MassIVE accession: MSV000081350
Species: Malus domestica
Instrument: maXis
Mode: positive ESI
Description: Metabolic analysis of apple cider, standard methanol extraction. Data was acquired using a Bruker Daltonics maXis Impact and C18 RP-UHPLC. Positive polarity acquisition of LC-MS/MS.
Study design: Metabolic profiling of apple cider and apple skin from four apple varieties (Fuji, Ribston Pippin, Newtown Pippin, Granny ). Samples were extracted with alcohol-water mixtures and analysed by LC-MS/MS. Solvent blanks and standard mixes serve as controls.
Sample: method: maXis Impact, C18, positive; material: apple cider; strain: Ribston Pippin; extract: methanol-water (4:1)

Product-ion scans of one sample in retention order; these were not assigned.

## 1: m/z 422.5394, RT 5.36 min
[
131.001 1.00
149.012 0.98
167.022 0.51
98.976 0.14
286.991 0.10
377.019 0.10
331.952 0.09
150.011 0.09
]

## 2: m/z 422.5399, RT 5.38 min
[
149.011 1.00
131.001 0.69
167.022 0.42
112.990 0.13
413.978 0.10
331.959 0.10
134.996 0.09
150.016 0.08
311.949 0.08
333.005 0.08
]

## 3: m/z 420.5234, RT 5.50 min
[
131.002 1.00
149.012 0.93
167.024 0.56
112.989 0.25
98.975 0.22
185.029 0.12
]

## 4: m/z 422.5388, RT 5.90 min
[
131.001 1.00
149.012 0.95
167.021 0.45
98.974 0.15
292.971 0.13
116.986 0.13
415.973 0.13
265.052 0.13
373.960 0.12
]

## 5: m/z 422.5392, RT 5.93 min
[
149.012 1.00
131.001 0.94
167.021 0.51
223.051 0.24
98.976 0.21
239.044 0.17
415.976 0.17
413.975 0.15
259.012 0.13
150.016 0.13
100.989 0.12
233.035 0.12
]

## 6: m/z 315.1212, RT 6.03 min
[
149.060 1.00
149.012 0.49
105.035 0.28
131.001 0.21
167.022 0.21
150.062 0.19
239.044 0.18
193.038 0.06
221.036 0.06
153.003 0.05
106.038 0.04
288.064 0.04
]

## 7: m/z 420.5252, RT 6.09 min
[
131.000 1.00
167.022 0.88
149.011 0.61
309.947 0.19
351.959 0.16
]

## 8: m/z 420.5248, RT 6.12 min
[
149.011 1.00
167.024 0.74
131.001 0.68
98.976 0.15
189.005 0.12
223.047 0.11
185.031 0.09
112.989 0.09
]

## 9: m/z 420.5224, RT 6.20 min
[
131.002 1.00
149.011 0.72
167.022 0.38
116.985 0.16
377.019 0.10
413.976 0.10
239.047 0.10
415.973 0.10
393.970 0.09
]

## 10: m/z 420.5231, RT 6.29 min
[
149.012 1.00
131.002 0.64
167.021 0.42
118.084 0.12
239.043 0.11
]

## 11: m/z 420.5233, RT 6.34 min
[
149.012 1.00
131.001 0.73
167.023 0.60
240.999 0.17
179.024 0.14
]

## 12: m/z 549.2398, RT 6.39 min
[
475.205 1.00
493.215 0.37
476.206 0.27
494.219 0.14
477.204 0.08
371.161 0.06
419.179 0.05
458.192 0.05
493.145 0.04
]

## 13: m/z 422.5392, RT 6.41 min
[
131.001 1.00
149.012 0.92
167.021 0.51
393.973 0.19
98.975 0.14
185.033 0.11
]

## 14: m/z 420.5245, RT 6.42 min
[
149.012 1.00
131.002 0.55
167.021 0.46
98.975 0.15
297.986 0.10
112.991 0.10
134.999 0.10
281.054 0.09
393.968 0.09
150.017 0.09
]

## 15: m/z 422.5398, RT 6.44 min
[
131.000 1.00
149.012 0.86
167.024 0.66
98.974 0.17
223.052 0.15
119.001 0.14
116.987 0.13
393.966 0.13
228.927 0.13
413.974 0.11
]

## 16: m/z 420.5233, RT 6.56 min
[
149.011 1.00
131.002 0.42
167.022 0.34
393.969 0.19
98.975 0.18
112.992 0.15
223.050 0.13
221.033 0.11
150.018 0.10
331.951 0.10
263.047 0.09
]

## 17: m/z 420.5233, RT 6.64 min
[
131.002 1.00
149.011 0.96
167.022 0.27
239.046 0.19
223.046 0.15
116.982 0.13
]

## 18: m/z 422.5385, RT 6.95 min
[
149.011 1.00
131.002 0.61
167.022 0.37
112.990 0.13
119.001 0.13
]

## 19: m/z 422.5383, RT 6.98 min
[
149.012 1.00
131.001 0.84
167.024 0.75
168.024 0.18
]

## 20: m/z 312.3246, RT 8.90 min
[
312.325 1.00
88.076 0.15
]

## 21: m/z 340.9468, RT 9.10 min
[
298.312 1.00
299.312 0.23
244.906 0.12
218.885 0.06
210.884 0.05
254.904 0.05
248.889 0.05
228.887 0.04
236.896 0.04
]

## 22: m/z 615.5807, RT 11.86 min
[
615.579 1.00
135.003 0.12
132.988 0.08
296.992 0.04
179.027 0.04
184.980 0.03
294.979 0.03
346.971 0.03
129.987 0.02
247.019 0.02
]

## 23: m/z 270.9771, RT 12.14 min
[
135.002 1.00
132.986 0.38
230.141 0.30
148.085 0.08
231.132 0.08
172.090 0.08
228.117 0.07
191.023 0.07
158.190 0.06
227.128 0.05
]

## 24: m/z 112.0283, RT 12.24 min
[
101.949 1.00
97.011 0.97
57.937 0.81
93.020 0.67
59.933 0.56
99.948 0.49
106.015 0.47
90.948 0.46
103.944 0.46
98.971 0.27
100.993 0.23
82.981 0.22
84.016 0.20
56.964 0.19
89.004 0.19
92.947 0.18
102.944 0.17
84.946 0.17
]

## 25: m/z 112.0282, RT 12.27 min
[
93.020 1.00
90.949 0.99
72.939 0.86
56.969 0.76
57.938 0.51
100.992 0.48
82.979 0.40
97.010 0.32
99.948 0.30
59.932 0.28
98.976 0.26
92.948 0.26
101.948 0.25
74.938 0.23
60.960 0.21
108.957 0.20
86.975 0.18
100.940 0.17
103.946 0.17
]

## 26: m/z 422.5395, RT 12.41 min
[
149.011 1.00
167.022 0.63
131.002 0.63
247.908 0.14
265.922 0.10
291.934 0.10
309.945 0.10
226.895 0.09
173.869 0.07
134.993 0.07
415.973 0.07
98.975 0.07
289.932 0.07
279.935 0.07
112.992 0.07
164.988 0.07
393.978 0.07
377.016 0.07
134.974 0.06
280.921 0.06
261.930 0.06
172.026 0.06
]

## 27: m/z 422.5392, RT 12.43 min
[
149.012 1.00
131.001 0.75
167.022 0.63
247.905 0.20
393.973 0.16
331.954 0.16
98.975 0.12
289.943 0.12
264.909 0.11
112.992 0.11
173.871 0.11
287.946 0.10
164.983 0.09
415.970 0.09
252.911 0.09
276.981 0.09
291.941 0.09
265.919 0.08
308.935 0.08
134.995 0.08
377.020 0.08
221.916 0.08
]
